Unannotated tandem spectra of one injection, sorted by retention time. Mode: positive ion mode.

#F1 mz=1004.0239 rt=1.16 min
Mass | 943.994 | 944.990 | 284.999 | 86.959 | 547.604 | 828.216 | 135.007 | 386.969 | 195.088 | 273.081 | 376.715 | 184.041 | 738.868 | 84.951 | 584.023 | 768.702 | 713.457 | 203.042 | 844.947 | 210.047 | 847.114 | 748.161 | 836.109 | 321.901 | 854.548 | 760.959 | 824.879 | 227.067
abundance | 999 | 327 | 140 | 128 | 106 | 103 | 101 | 96 | 93 | 89 | 89 | 86 | 86 | 84 | 84 | 84 | 81 | 79 | 79 | 76 | 76 | 74 | 74 | 69 | 69 | 66 | 66 | 62

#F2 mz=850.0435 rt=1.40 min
Mass | 808.006 | 850.054 | 808.984 | 199.973 | 655.991 | 787.349 | 429.964 | 673.967 | 83.020 | 590.039 | 656.055 | 401.852 | 609.808 | 209.935 | 319.911 | 606.946 | 732.877 | 406.790 | 500.981 | 175.983 | 226.916 | 589.668 | 511.027 | 698.802 | 154.999 | 675.970 | 490.993 | 164.957
abundance | 999 | 222 | 174 | 140 | 136 | 127 | 124 | 124 | 120 | 117 | 117 | 114 | 114 | 108 | 105 | 105 | 101 | 98 | 98 | 95 | 89 | 89 | 86 | 86 | 82 | 82 | 79 | 76

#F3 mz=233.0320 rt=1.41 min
Mass | 84.959 | 162.969 | 207.024 | 163.029 | 101.059 | 192.999 | 191.965 | 85.027 | 125.986 | 149.014 | 173.088 | 208.038 | 133.006 | 144.956 | 162.008 | 113.965 | 186.045 | 189.068 | 223.027 | 118.965 | 143.000 | 145.018 | 181.040 | 116.965 | 217.100 | 183.017 | 163.113 | 146.953
abundance | 999 | 366 | 228 | 197 | 175 | 166 | 161 | 117 | 108 | 108 | 105 | 105 | 97 | 97 | 97 | 94 | 92 | 92 | 92 | 86 | 86 | 86 | 86 | 80 | 75 | 69 | 67 | 64

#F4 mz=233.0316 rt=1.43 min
Mass | 84.960 | 162.968 | 145.018 | 181.041 | 197.033 | 115.044 | 225.028 | 144.956 | 154.051 | 167.045 | 172.960 | 176.089 | 209.007 | 175.030 | 99.044 | 233.035 | 202.121 | 135.008 | 180.110 | 193.032 | 128.984 | 163.026 | 191.939 | 208.973 | 157.970 | 205.038 | 209.029 | 207.018
abundance | 999 | 367 | 358 | 258 | 232 | 174 | 151 | 132 | 129 | 129 | 119 | 119 | 116 | 113 | 110 | 110 | 100 | 97 | 97 | 97 | 93 | 93 | 90 | 87 | 84 | 84 | 81 | 77

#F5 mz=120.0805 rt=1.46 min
Mass | 120.082 | 99.517 | 103.055
abundance | 999 | 130 | 119

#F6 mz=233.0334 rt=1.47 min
Mass | 84.958 | 125.986 | 162.008 | 130.963 | 181.015 | 163.032 | 143.996 | 118.947 | 209.038 | 173.118 | 128.964 | 197.009 | 113.963 | 144.955 | 222.941 | 145.900 | 149.976 | 186.111 | 146.998 | 179.030 | 115.039 | 97.990 | 156.991 | 215.054 | 190.967 | 129.944 | 187.985 | 207.019
abundance | 999 | 612 | 541 | 283 | 250 | 237 | 212 | 204 | 183 | 171 | 166 | 166 | 162 | 158 | 158 | 150 | 150 | 150 | 137 | 137 | 133 | 125 | 121 | 117 | 92 | 87 | 79 | 79

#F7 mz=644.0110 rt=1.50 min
Mass | 644.008 | 492.075 | 424.950 | 326.901 | 307.962 | 498.034 | 507.059 | 566.959 | 591.782 | 472.010 | 510.913 | 533.026 | 376.980 | 625.080 | 394.949 | 232.856 | 161.016 | 408.794
abundance | 999 | 164 | 149 | 145 | 123 | 111 | 101 | 101 | 79 | 70 | 70 | 70 | 66 | 66 | 63 | 60 | 47 | 47

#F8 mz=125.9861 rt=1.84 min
Mass | 84.960 | 85.032 | 102.968 | 81.070 | 99.043 | 113.060 | 106.944 | 84.108 | 109.060 | 101.030
abundance | 999 | 110 | 102 | 91 | 91 | 88 | 51 | 48 | 40 | 31

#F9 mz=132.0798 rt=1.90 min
Mass | 132.080 | 86.097 | 117.057 | 113.964 | 85.065 | 105.064 | 113.062 | 108.035 | 130.062 | 115.056 | 90.910
abundance | 999 | 215 | 210 | 144 | 77 | 59 | 59 | 55 | 49 | 47 | 25

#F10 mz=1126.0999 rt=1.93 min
Mass | 205.097 | 188.070 | 922.008 | 206.100 | 189.072 | 146.059 | 923.015 | 170.058 | 943.996 | 147.062 | 159.093 | 249.058 | 789.993 | 921.725 | 754.910 | 473.003 | 885.621 | 160.090 | 904.527 | 966.547 | 118.065 | 635.741 | 749.590 | 284.035 | 1004.833 | 203.036 | 203.056 | 767.127
abundance | 999 | 802 | 420 | 148 | 103 | 76 | 65 | 55 | 50 | 48 | 48 | 43 | 42 | 36 | 34 | 33 | 30 | 29 | 29 | 28 | 27 | 27 | 27 | 27 | 27 | 26 | 26 | 26

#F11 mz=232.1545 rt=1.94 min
Mass | 85.028 | 232.156 | 86.095 | 84.957 | 163.026 | 143.999 | 141.020 | 190.970 | 185.164 | 215.020 | 87.045 | 87.099 | 140.109 | 205.021 | 102.968 | 141.937 | 181.012 | 186.009 | 103.017 | 222.212 | 191.011 | 161.046 | 125.981 | 161.013 | 208.003 | 208.056 | 210.887 | 114.947
abundance | 999 | 580 | 438 | 188 | 177 | 173 | 147 | 128 | 122 | 117 | 111 | 100 | 96 | 96 | 94 | 92 | 92 | 90 | 87 | 83 | 81 | 79 | 77 | 77 | 73 | 73 | 73 | 68

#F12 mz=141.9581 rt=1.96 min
Mass | 141.959 | 97.968 | 115.054 | 125.983 | 83.085 | 113.964 | 123.064 | 81.937 | 88.074 | 99.048 | 136.957 | 124.078 | 83.020 | 130.997 | 84.956 | 107.948 | 121.959 | 114.980
abundance | 999 | 841 | 789 | 762 | 631 | 578 | 565 | 552 | 539 | 434 | 434 | 407 | 394 | 381 | 289 | 250 | 250 | 223

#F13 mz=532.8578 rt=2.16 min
Mass | 245.071 | 217.081 | 200.052 | 216.140 | 181.061 | 436.912 | 458.259 | 225.098 | 346.125 | 245.997 | 494.187 | 172.060 | 306.125 | 129.103 | 351.828 | 497.326 | 513.066 | 154.050 | 295.065 | 314.955 | 525.661 | 298.023 | 187.023 | 431.962 | 394.181 | 523.211 | 531.225 | 346.095
abundance | 999 | 694 | 534 | 519 | 488 | 488 | 488 | 480 | 442 | 435 | 427 | 420 | 420 | 397 | 381 | 381 | 374 | 366 | 359 | 359 | 359 | 343 | 336 | 328 | 320 | 320 | 320 | 313

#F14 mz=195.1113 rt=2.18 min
Mass | 195.112 | 135.046 | 98.061 | 131.071 | 152.976 | 138.062 | 122.062 | 83.011 | 109.934 | 128.987 | 177.163 | 172.974 | 159.003 | 170.971 | 136.077 | 139.061 | 177.007 | 151.950 | 176.969
abundance | 999 | 262 | 158 | 141 | 132 | 129 | 127 | 104 | 96 | 96 | 93 | 82 | 76 | 65 | 62 | 62 | 62 | 59 | 53

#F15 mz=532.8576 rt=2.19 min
Mass | 217.076 | 110.069 | 245.069 | 129.065 | 199.067 | 183.071 | 505.693 | 316.117 | 517.459 | 157.058 | 529.482 | 102.054 | 526.707 | 236.066 | 363.029 | 411.068 | 132.887 | 138.057 | 380.950 | 530.490 | 158.924 | 410.189 | 529.064 | 101.032 | 215.119 | 306.124 | 88.037 | 136.047
abundance | 999 | 964 | 740 | 732 | 689 | 646 | 594 | 534 | 517 | 474 | 456 | 439 | 439 | 422 | 422 | 405 | 379 | 379 | 370 | 370 | 362 | 362 | 362 | 353 | 353 | 353 | 344 | 344

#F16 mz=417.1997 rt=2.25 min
Mass | 110.069 | 84.045 | 284.176 | 363.187 | 346.158 | 401.324 | 102.058 | 323.108 | 308.987 | 295.197 | 224.147 | 234.895 | 112.013 | 228.968 | 352.168 | 247.083 | 213.098 | 239.114 | 266.023 | 407.473 | 195.086 | 329.092 | 235.075 | 284.130 | 317.140 | 330.158 | 415.367 | 162.062
abundance | 999 | 386 | 203 | 190 | 165 | 162 | 155 | 155 | 152 | 148 | 145 | 141 | 138 | 138 | 138 | 127 | 124 | 121 | 121 | 121 | 117 | 117 | 114 | 114 | 114 | 114 | 110 | 107

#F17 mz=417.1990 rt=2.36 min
Mass | 110.072 | 417.198 | 401.856 | 391.189 | 143.119 | 232.985 | 130.051 | 83.055 | 122.072 | 280.089 | 179.083 | 156.078 | 213.011 | 196.947 | 205.932 | 333.152 | 150.018 | 237.024 | 247.129 | 96.080 | 225.032 | 245.050 | 394.879 | 207.090 | 370.081 | 189.077 | 195.082 | 415.288
abundance | 999 | 580 | 226 | 213 | 201 | 201 | 188 | 179 | 179 | 179 | 171 | 166 | 162 | 158 | 154 | 154 | 149 | 149 | 149 | 145 | 145 | 145 | 141 | 137 | 137 | 132 | 132 | 132

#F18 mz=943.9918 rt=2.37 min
Mass | 943.982 | 232.986 | 584.019 | 343.139 | 162.104 | 239.104 | 300.925 | 584.135 | 828.038 | 805.384 | 195.097 | 256.075 | 716.933 | 224.134 | 760.840 | 378.910 | 425.049 | 688.914 | 735.818 | 940.315 | 98.919 | 413.245 | 624.541 | 413.934 | 556.197 | 394.058 | 694.535 | 733.962
abundance | 999 | 315 | 198 | 183 | 175 | 175 | 171 | 163 | 163 | 159 | 148 | 148 | 148 | 144 | 144 | 140 | 140 | 140 | 140 | 140 | 136 | 136 | 136 | 132 | 132 | 124 | 124 | 124

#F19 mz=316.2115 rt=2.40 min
Mass | 316.213 | 216.122 | 171.099 | 159.064 | 176.091 | 102.090 | 210.091 | 144.064 | 268.098 | 256.111 | 123.113 | 187.025 | 107.046 | 159.093 | 252.116 | 252.088 | 148.012 | 160.072 | 208.034 | 115.038 | 116.041 | 187.059 | 212.114 | 255.082 | 248.899 | 257.232 | 172.078 | 271.271
abundance | 999 | 465 | 326 | 165 | 162 | 130 | 120 | 112 | 91 | 84 | 63 | 61 | 58 | 57 | 53 | 47 | 46 | 46 | 46 | 45 | 45 | 45 | 45 | 45 | 44 | 43 | 40 | 40

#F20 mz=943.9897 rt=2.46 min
Mass | 943.991 | 213.093 | 423.830 | 733.807 | 271.136 | 580.039 | 734.077 | 335.189 | 708.817 | 197.046 | 577.276 | 802.809 | 451.138 | 406.096 | 483.245 | 592.156 | 700.382 | 942.473 | 135.002 | 561.286 | 911.888 | 175.113 | 692.450 | 550.359 | 555.560 | 806.184 | 637.858 | 432.972
abundance | 999 | 183 | 180 | 176 | 166 | 166 | 166 | 162 | 156 | 152 | 152 | 149 | 145 | 138 | 138 | 138 | 131 | 131 | 128 | 128 | 128 | 124 | 124 | 121 | 114 | 114 | 111 | 107

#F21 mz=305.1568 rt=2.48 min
Mass | 305.154 | 178.951 | 174.057 | 157.085 | 135.079 | 166.035 | 222.992 | 114.128 | 220.977 | 120.045 | 205.093 | 262.070 | 281.091 | 140.972 | 113.968 | 145.965 | 282.881 | 136.036 | 203.021 | 145.099 | 147.121 | 165.993 | 260.054 | 268.115 | 204.040 | 199.031 | 255.085 | 281.008
abundance | 999 | 171 | 149 | 143 | 134 | 128 | 116 | 113 | 110 | 100 | 100 | 100 | 100 | 97 | 94 | 94 | 94 | 91 | 91 | 88 | 88 | 88 | 85 | 82 | 79 | 76 | 73 | 73

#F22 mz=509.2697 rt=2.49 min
Mass | 509.267 | 129.102 | 167.117 | 469.202 | 217.061 | 416.175 | 88.039 | 483.270 | 414.805 | 421.214 | 476.129 | 223.089 | 434.242 | 267.053 | 196.029 | 442.053 | 504.775 | 279.128 | 398.155 | 421.103 | 186.998 | 447.215 | 86.092 | 169.056 | 199.109 | 414.083 | 102.054 | 217.079
abundance | 999 | 300 | 257 | 257 | 233 | 233 | 228 | 228 | 224 | 224 | 224 | 209 | 209 | 200 | 195 | 195 | 195 | 190 | 190 | 190 | 185 | 185 | 181 | 181 | 181 | 181 | 176 | 176

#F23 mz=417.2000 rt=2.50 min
Mass | 110.071 | 381.434 | 130.052 | 410.218 | 334.675 | 383.187 | 332.653 | 347.181 | 381.937 | 155.097 | 232.879 | 414.800 | 235.084 | 285.188 | 415.202 | 184.017 | 207.012 | 110.045 | 228.124 | 267.055 | 167.089 | 207.084 | 147.075 | 339.135 | 195.086 | 306.179 | 166.083 | 276.186
abundance | 999 | 270 | 216 | 158 | 150 | 145 | 139 | 139 | 136 | 134 | 131 | 131 | 126 | 126 | 123 | 117 | 117 | 115 | 115 | 115 | 112 | 112 | 106 | 106 | 104 | 104 | 101 | 101

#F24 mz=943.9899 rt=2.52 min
Mass | 943.994 | 509.834 | 711.977 | 666.337 | 560.940 | 286.166 | 328.216 | 594.428 | 512.098 | 722.880 | 831.473 | 466.005 | 668.919 | 302.156 | 310.940 | 559.646 | 641.942 | 705.992 | 709.061 | 379.006 | 178.055 | 292.098 | 479.050 | 610.078 | 703.979 | 769.874 | 454.223 | 621.093
abundance | 999 | 192 | 172 | 168 | 156 | 144 | 144 | 144 | 136 | 136 | 136 | 132 | 132 | 128 | 128 | 128 | 128 | 128 | 128 | 124 | 120 | 120 | 120 | 120 | 120 | 120 | 116 | 116

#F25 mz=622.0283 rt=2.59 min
Mass | 622.030 | 540.005 | 245.933 | 247.932 | 227.929 | 289.942 | 311.944 | 475.996 | 268.929 | 269.934 | 290.928 | 393.972 | 478.986 | 477.991 | 309.946 | 225.929 | 244.930 | 391.970 | 229.919 | 252.932 | 413.971 | 331.954 | 455.985 | 243.939 | 586.384 | 351.959 | 212.914 | 241.944
abundance | 999 | 129 | 74 | 47 | 40 | 37 | 35 | 33 | 33 | 33 | 32 | 32 | 29 | 27 | 27 | 27 | 27 | 25 | 24 | 24 | 24 | 22 | 21 | 20 | 20 | 19 | 18 | 18

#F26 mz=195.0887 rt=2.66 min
Mass | 195.087 | 138.058 | 123.042 | 172.940 | 135.044 | 105.065 | 172.984 | 171.969 | 113.964
abundance | 999 | 110 | 61 | 61 | 43 | 42 | 39 | 31 | 30

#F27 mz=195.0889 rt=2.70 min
Mass | 195.087 | 138.067 | 127.043 | 136.001 | 151.099 | 89.043 | 138.969 | 170.966 | 109.106 | 193.106 | 136.954 | 135.044 | 138.908
abundance | 999 | 335 | 89 | 89 | 73 | 69 | 69 | 67 | 65 | 63 | 57 | 53 | 43

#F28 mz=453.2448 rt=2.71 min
Mass | 120.082 | 453.251 | 233.168 | 167.000 | 158.093 | 147.002 | 355.243 | 414.510 | 278.076 | 255.111 | 172.082 | 226.080 | 333.827 | 243.109 | 385.701 | 132.046 | 287.964 | 306.204 | 305.132 | 252.117 | 305.164 | 233.080 | 268.056 | 339.223 | 359.037 | 88.038 | 101.065 | 283.106
abundance | 999 | 366 | 275 | 240 | 206 | 202 | 183 | 183 | 179 | 175 | 156 | 156 | 156 | 149 | 145 | 141 | 137 | 137 | 130 | 126 | 126 | 122 | 122 | 122 | 122 | 118 | 118 | 118

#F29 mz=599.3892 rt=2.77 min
Mass | 599.393 | 301.083 | 385.266 | 417.996 | 216.049 | 216.909 | 167.080 | 346.147 | 554.236 | 299.195 | 421.917 | 241.089 | 558.233 | 115.080 | 319.243 | 166.159 | 236.092 | 292.103 | 343.025 | 405.151 | 249.037 | 340.808 | 542.428 | 206.776 | 511.003 | 110.097 | 216.127 | 230.116
abundance | 999 | 337 | 167 | 152 | 137 | 131 | 128 | 125 | 125 | 119 | 119 | 116 | 116 | 113 | 113 | 110 | 110 | 110 | 110 | 107 | 104 | 104 | 104 | 101 | 101 | 98 | 98 | 98

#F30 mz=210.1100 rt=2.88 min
Mass | 210.112 | 191.064 | 96.068 | 154.073 | 116.005 | 163.029 | 83.048 | 188.074 | 126.996 | 156.152 | 127.021 | 165.981 | 184.034 | 84.961 | 119.061 | 188.989 | 148.022 | 170.026 | 95.087 | 105.029 | 163.110 | 135.909 | 153.894 | 151.070 | 167.046 | 181.133
abundance | 999 | 290 | 152 | 152 | 137 | 134 | 131 | 115 | 112 | 112 | 106 | 103 | 103 | 100 | 96 | 93 | 90 | 84 | 78 | 78 | 75 | 65 | 62 | 59 | 47 | 47

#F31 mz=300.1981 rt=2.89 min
Mass | 193.138 | 300.198 | 102.091 | 216.124 | 123.117 | 202.107 | 159.063 | 145.049 | 206.147 | 128.109 | 99.044 | 234.177 | 119.048 | 79.053 | 124.123 | 81.069 | 103.097 | 173.125 | 184.950 | 241.081 | 185.181 | 183.018 | 193.022 | 251.167 | 256.958 | 264.081 | 102.850 | 242.143
abundance | 999 | 824 | 451 | 210 | 207 | 126 | 102 | 79 | 69 | 65 | 56 | 56 | 41 | 39 | 34 | 30 | 26 | 25 | 25 | 25 | 22 | 21 | 21 | 21 | 21 | 21 | 21 | 20

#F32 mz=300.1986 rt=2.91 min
Mass | 300.199 | 193.138 | 123.119 | 202.108 | 102.093 | 216.122 | 145.047 | 128.106 | 185.010 | 204.007 | 165.030 | 111.112 | 273.074 | 194.125 | 278.047 | 210.097 | 284.266 | 143.065 | 187.150 | 209.061 | 252.072 | 96.080 | 228.125 | 159.062 | 115.034 | 159.010 | 160.999 | 98.102
abundance | 999 | 812 | 362 | 273 | 230 | 212 | 190 | 166 | 132 | 132 | 129 | 121 | 121 | 118 | 118 | 115 | 115 | 112 | 112 | 109 | 109 | 106 | 103 | 98 | 95 | 95 | 95 | 86

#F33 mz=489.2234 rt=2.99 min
Mass | 489.226 | 285.137 | 136.075 | 110.071 | 120.082 | 240.119 | 319.195 | 287.060 | 118.064 | 185.110 | 322.988 | 423.249 | 122.044 | 130.062 | 147.077 | 338.221 | 350.121 | 285.173 | 301.048 | 306.152 | 394.945 | 201.122 | 103.056 | 244.983 | 267.156 | 233.148 | 249.784 | 256.125
abundance | 999 | 412 | 394 | 371 | 329 | 242 | 220 | 208 | 193 | 182 | 182 | 174 | 166 | 166 | 163 | 163 | 159 | 155 | 155 | 155 | 155 | 148 | 144 | 144 | 144 | 136 | 136 | 136

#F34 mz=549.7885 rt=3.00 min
Mass | 549.788 | 110.070 | 548.285 | 175.123 | 159.078 | 324.140 | 171.061 | 170.061 | 203.108 | 465.725 | 225.973 | 357.140 | 393.981 | 252.126 | 386.831 | 130.050 | 296.149 | 481.749 | 498.505 | 227.134 | 294.205 | 475.270 | 542.921 | 185.137 | 192.074 | 252.106 | 279.144 | 300.028
abundance | 999 | 181 | 175 | 133 | 131 | 103 | 85 | 81 | 76 | 64 | 57 | 57 | 57 | 55 | 55 | 54 | 54 | 54 | 53 | 52 | 52 | 49 | 49 | 48 | 48 | 48 | 48 | 48

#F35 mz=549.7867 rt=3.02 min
Mass | 549.787 | 388.668 | 324.146 | 226.923 | 312.161 | 516.751 | 141.103 | 179.082 | 227.960 | 151.111 | 395.367 | 310.174 | 480.987 | 372.868 | 526.507 | 307.216 | 429.177 | 83.061 | 251.120 | 533.866 | 213.095 | 349.928 | 110.072 | 209.023 | 437.011 | 518.988 | 526.994 | 507.488
abundance | 999 | 176 | 162 | 151 | 142 | 142 | 137 | 131 | 131 | 128 | 125 | 117 | 117 | 114 | 114 | 111 | 108 | 105 | 105 | 105 | 102 | 102 | 100 | 100 | 100 | 100 | 100 | 97

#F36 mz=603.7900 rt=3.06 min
Mass | 120.080 | 415.233 | 233.165 | 562.293 | 352.196 | 247.092 | 151.012 | 187.225 | 211.115 | 210.122 | 461.233 | 503.241 | 84.047 | 112.009 | 386.839 | 550.236 | 529.988 | 152.084 | 352.935 | 514.132 | 147.108 | 355.993 | 423.066 | 436.290 | 221.086 | 431.430 | 488.447 | 582.217
abundance | 999 | 556 | 443 | 410 | 364 | 344 | 331 | 324 | 318 | 311 | 304 | 304 | 278 | 278 | 278 | 278 | 271 | 258 | 258 | 258 | 251 | 251 | 245 | 245 | 238 | 238 | 238 | 238

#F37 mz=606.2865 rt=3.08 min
Mass | 606.286 | 603.793 | 120.077 | 562.281 | 604.305 | 280.240 | 181.100 | 302.093 | 339.222 | 552.253 | 183.110 | 199.108 | 330.990 | 137.057 | 575.284 | 195.113 | 271.071 | 365.182 | 445.254 | 574.328 | 145.057 | 132.102 | 553.511 | 129.101 | 189.016 | 415.235 | 507.941 | 155.112
abundance | 999 | 248 | 238 | 207 | 200 | 190 | 162 | 158 | 158 | 155 | 152 | 152 | 152 | 148 | 148 | 138 | 138 | 138 | 138 | 138 | 134 | 131 | 127 | 124 | 124 | 124 | 124 | 121

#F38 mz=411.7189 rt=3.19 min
Mass | 411.718 | 110.073 | 120.081 | 285.133 | 257.141 | 226.157 | 183.064 | 244.177 | 295.145 | 129.099 | 212.118 | 197.036 | 309.050 | 267.125 | 128.079 | 195.099 | 110.030 | 122.075 | 268.983 | 258.152 | 277.099 | 286.134 | 374.046 | 85.064 | 77.002 | 195.039 | 353.929 | 372.028
abundance | 999 | 339 | 314 | 223 | 219 | 192 | 80 | 68 | 65 | 61 | 61 | 59 | 59 | 54 | 53 | 53 | 51 | 50 | 49 | 48 | 48 | 48 | 48 | 46 | 45 | 45 | 44 | 44

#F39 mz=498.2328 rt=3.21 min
Mass | 120.082 | 166.084 | 110.069 | 393.195 | 336.177 | 185.089 | 379.029 | 407.711 | 121.082 | 209.149 | 167.087 | 247.082 | 86.094 | 318.150 | 317.012 | 391.183 | 401.698 | 291.136 | 397.681 | 226.019 | 129.098 | 223.827 | 453.173 | 495.223 | 433.068 | 310.116 | 313.169 | 220.113
abundance | 999 | 753 | 457 | 354 | 278 | 273 | 273 | 264 | 237 | 237 | 215 | 211 | 202 | 202 | 197 | 193 | 193 | 188 | 179 | 175 | 166 | 166 | 166 | 166 | 161 | 152 | 152 | 148

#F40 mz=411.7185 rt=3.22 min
Mass | 411.721 | 110.069 | 147.113 | 129.100 | 120.081 | 146.875 | 270.884 | 341.235 | 285.131 | 245.034 | 160.994 | 387.133 | 130.064 | 365.059 | 84.082 | 240.929 | 257.146 | 215.055 | 281.053 | 337.982 | 186.011 | 227.114 | 245.164 | 311.082 | 231.035 | 308.060 | 346.138 | 347.183
abundance | 999 | 393 | 307 | 210 | 202 | 195 | 187 | 180 | 176 | 172 | 168 | 165 | 157 | 150 | 146 | 142 | 142 | 138 | 138 | 138 | 135 | 135 | 135 | 135 | 131 | 131 | 131 | 131

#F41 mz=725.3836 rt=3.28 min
Mass | 725.390 | 645.350 | 159.093 | 481.256 | 195.087 | 239.105 | 395.218 | 396.218 | 524.284 | 130.062 | 277.141 | 594.792 | 591.646 | 235.118 | 356.131 | 516.258 | 436.946 | 167.089 | 480.745 | 223.086 | 425.124 | 173.123 | 407.160 | 222.087 | 294.167 | 247.087 | 709.013 | 308.168
abundance | 999 | 387 | 339 | 265 | 263 | 178 | 176 | 156 | 137 | 132 | 124 | 124 | 119 | 117 | 117 | 117 | 113 | 111 | 111 | 109 | 106 | 102 | 102 | 100 | 100 | 98 | 98 | 96

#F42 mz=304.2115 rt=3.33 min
Mass | 304.213 | 85.029 | 227.126 | 245.143 | 223.113 | 132.080 | 140.998 | 144.106 | 189.167 | 148.010 | 83.049 | 262.979 | 176.985 | 201.086 | 286.124 | 94.038 | 225.106 | 233.050 | 261.010 | 245.087 | 271.017 | 228.100 | 246.142 | 247.092 | 295.276 | 267.120 | 98.983 | 259.092
abundance | 999 | 231 | 105 | 105 | 66 | 63 | 62 | 56 | 51 | 50 | 43 | 41 | 40 | 40 | 40 | 39 | 39 | 39 | 39 | 37 | 36 | 33 | 33 | 33 | 33 | 32 | 29 | 26

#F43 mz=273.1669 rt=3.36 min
Mass | 273.166 | 239.091 | 123.082 | 213.110 | 116.977 | 151.106 | 230.045 | 119.081 | 95.085 | 105.036 | 258.124 | 133.063 | 137.046 | 177.925 | 243.974 | 85.030 | 128.073 | 180.956 | 209.032 | 84.886 | 210.899 | 183.022 | 105.067 | 123.115 | 161.129 | 222.087 | 228.025 | 147.070
abundance | 999 | 181 | 155 | 155 | 148 | 145 | 139 | 132 | 125 | 119 | 119 | 112 | 112 | 112 | 112 | 109 | 105 | 105 | 105 | 102 | 102 | 99 | 92 | 92 | 92 | 92 | 92 | 82

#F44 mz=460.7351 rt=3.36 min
Mass | 263.136 | 86.096 | 157.107 | 403.004 | 228.042 | 296.142 | 364.205 | 424.237 | 144.083 | 242.001 | 307.663 | 321.178 | 216.130 | 291.143 | 402.061 | 159.012 | 120.076 | 334.167 | 264.155 | 417.079 | 110.069 | 264.115 | 324.997 | 401.414 | 302.085 | 329.946 | 350.179 | 404.164
abundance | 999 | 451 | 387 | 329 | 322 | 322 | 322 | 316 | 303 | 303 | 284 | 284 | 271 | 271 | 271 | 264 | 251 | 251 | 245 | 245 | 239 | 226 | 226 | 226 | 219 | 219 | 219 | 219

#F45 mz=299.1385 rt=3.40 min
Mass | 299.139 | 271.149 | 180.148 | 281.179 | 270.974 | 283.254 | 172.035 | 187.982 | 165.971 | 253.132 | 193.133 | 194.100 | 225.102 | 197.106 | 254.119 | 140.143 | 141.090 | 255.044 | 118.989 | 178.978 | 196.114 | 239.084 | 177.900 | 255.965 | 272.146 | 81.069 | 193.053 | 211.088
abundance | 999 | 135 | 113 | 112 | 90 | 90 | 89 | 78 | 76 | 76 | 74 | 74 | 74 | 73 | 73 | 71 | 71 | 69 | 66 | 62 | 62 | 62 | 60 | 60 | 60 | 58 | 58 | 58

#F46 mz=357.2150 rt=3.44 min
Mass | 250.154 | 357.214 | 159.067 | 216.115 | 123.112 | 249.053 | 228.118 | 181.089 | 138.130 | 177.005 | 282.039 | 143.094 | 255.075 | 295.043 | 311.885 | 267.069 | 81.068 | 178.143 | 263.153 | 297.237 | 182.958 | 213.080 | 277.977 | 83.055 | 151.973 | 202.103 | 234.029 | 234.049
abundance | 999 | 248 | 219 | 219 | 195 | 177 | 174 | 136 | 130 | 121 | 121 | 118 | 115 | 112 | 112 | 103 | 100 | 100 | 100 | 98 | 95 | 95 | 95 | 92 | 92 | 92 | 92 | 92

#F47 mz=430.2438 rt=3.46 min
Mass | 430.245 | 216.123 | 123.115 | 159.065 | 217.125 | 242.143 | 115.038 | 176.088 | 124.119 | 99.039 | 298.217 | 349.140 | 391.657 | 301.145 | 281.105 | 359.977 | 81.070 | 206.861 | 385.012
abundance | 999 | 594 | 102 | 67 | 39 | 35 | 30 | 30 | 29 | 18 | 17 | 15 | 15 | 15 | 15 | 15 | 13 | 13 | 13

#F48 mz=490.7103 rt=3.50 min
Mass | 490.710 | 110.071 | 434.164 | 130.063 | 482.211 | 305.114 | 263.138 | 169.073 | 348.125 | 213.940 | 147.113 | 159.093 | 324.155 | 352.058 | 87.102 | 335.106 | 385.955 | 253.115 | 325.103 | 334.110 | 425.663 | 468.182 | 269.128 | 285.989 | 434.680 | 340.118 | 99.076 | 311.102
abundance | 999 | 179 | 110 | 79 | 74 | 54 | 51 | 42 | 40 | 38 | 37 | 37 | 37 | 34 | 33 | 33 | 33 | 32 | 31 | 31 | 31 | 31 | 31 | 31 | 31 | 30 | 29 | 29

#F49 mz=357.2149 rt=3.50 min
Mass | 250.155 | 357.214 | 216.124 | 159.065 | 123.118 | 143.094 | 202.110 | 145.049 | 115.040 | 102.090 | 160.063 | 99.043 | 217.127 | 251.161 | 146.055 | 228.126 | 140.148 | 324.224 | 234.891 | 131.072 | 124.119 | 291.691 | 304.030 | 128.106 | 341.248 | 132.911 | 127.057 | 100.989
abundance | 999 | 773 | 400 | 287 | 271 | 215 | 211 | 136 | 129 | 122 | 73 | 67 | 63 | 62 | 58 | 55 | 51 | 47 | 46 | 43 | 42 | 42 | 42 | 38 | 38 | 37 | 36 | 35

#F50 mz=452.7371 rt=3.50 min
Mass | 263.142 | 120.081 | 264.145 | 350.176 | 370.696 | 408.238 | 185.091 | 356.195 | 361.193 | 351.180 | 254.160 | 159.090 | 112.086 | 322.171 | 452.731 | 265.151 | 450.362 | 209.137 | 443.726 | 370.193 | 323.177 | 193.905 | 299.119 | 255.163 | 261.077 | 87.105 | 276.167 | 347.193
abundance | 999 | 146 | 137 | 99 | 99 | 95 | 90 | 89 | 89 | 83 | 82 | 79 | 76 | 74 | 74 | 70 | 69 | 67 | 67 | 63 | 62 | 61 | 61 | 58 | 58 | 55 | 55 | 55

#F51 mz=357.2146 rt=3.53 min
Mass | 250.154 | 357.218 | 216.122 | 143.096 | 123.119 | 202.110 | 159.069 | 251.157 | 145.050 | 115.040 | 257.105 | 96.090 | 184.011 | 340.126 | 123.077 | 156.104 | 133.048 | 184.129 | 229.129 | 296.029 | 159.014 | 207.141 | 228.123 | 333.236 | 296.057 | 87.046 | 291.028 | 355.074
abundance | 999 | 414 | 220 | 134 | 130 | 102 | 95 | 83 | 79 | 78 | 76 | 61 | 56 | 55 | 52 | 52 | 51 | 51 | 51 | 44 | 43 | 43 | 43 | 43 | 41 | 40 | 40 | 40

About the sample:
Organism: Homo sapiens
MS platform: maXis 4G
Preparation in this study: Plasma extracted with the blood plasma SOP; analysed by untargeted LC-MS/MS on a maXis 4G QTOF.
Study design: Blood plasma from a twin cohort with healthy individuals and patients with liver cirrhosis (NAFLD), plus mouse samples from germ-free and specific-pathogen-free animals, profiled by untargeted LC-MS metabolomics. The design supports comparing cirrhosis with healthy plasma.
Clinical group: healthy
Material: blood plasma
Data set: Nobel twin study blood plasma
